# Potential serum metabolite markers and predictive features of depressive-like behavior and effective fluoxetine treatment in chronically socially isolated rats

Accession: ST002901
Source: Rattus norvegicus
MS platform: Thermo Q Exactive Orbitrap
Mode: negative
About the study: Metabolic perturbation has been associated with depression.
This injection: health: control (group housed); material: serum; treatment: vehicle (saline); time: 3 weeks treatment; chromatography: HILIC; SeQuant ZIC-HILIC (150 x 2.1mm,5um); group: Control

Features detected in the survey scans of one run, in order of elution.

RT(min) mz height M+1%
9.82 677.998 6.1e4 -
9.82 757.503 5.9e4 -
9.82 359.979 5.1e4 -
9.88 331.480 4.4e5 -
9.88 299.985 3.9e5 -
9.88 409.986 3.8e5 33
9.88 357.981 3.1e5 -
9.88 598.492 1.9e5 -
9.88 499.656 1.9e5 -
9.88 621.998 1.6e5 -
9.88 497.659 1.5e5 -
9.88 694.002 1.4e5 -
9.88 435.488 1.4e5 -
9.88 570.993 1.1e5 -
9.88 385.481 9.8e4 -
9.88 835.011 7.8e4 -
9.93 355.985 5.6e5 -
9.93 139.986 3.9e5 -
9.93 694.668 2.5e5 -
9.93 490.489 2.5e5 -
9.93 358.980 2.4e5 -
9.93 498.991 2.4e5 -
9.93 491.488 2.4e5 -
9.93 381.487 2.3e5 -
9.93 623.996 2.2e5 -
9.93 382.486 2.2e5 -
9.93 408.987 2.1e5 -
9.93 596.496 2.1e5 -
9.93 695.999 2.0e5 -
9.93 695.333 2.0e5 -
9.93 353.987 1.9e5 -
9.93 437.486 1.8e5 -
9.93 838.007 1.6e5 -
9.93 696.663 1.5e5 -
9.93 302.981 1.3e5 -
9.93 434.490 1.2e5 -
9.93 621.001 1.2e5 -
9.93 693.336 1.2e5 -
9.93 697.331 1.2e5 -
9.93 326.487 1.2e5 -
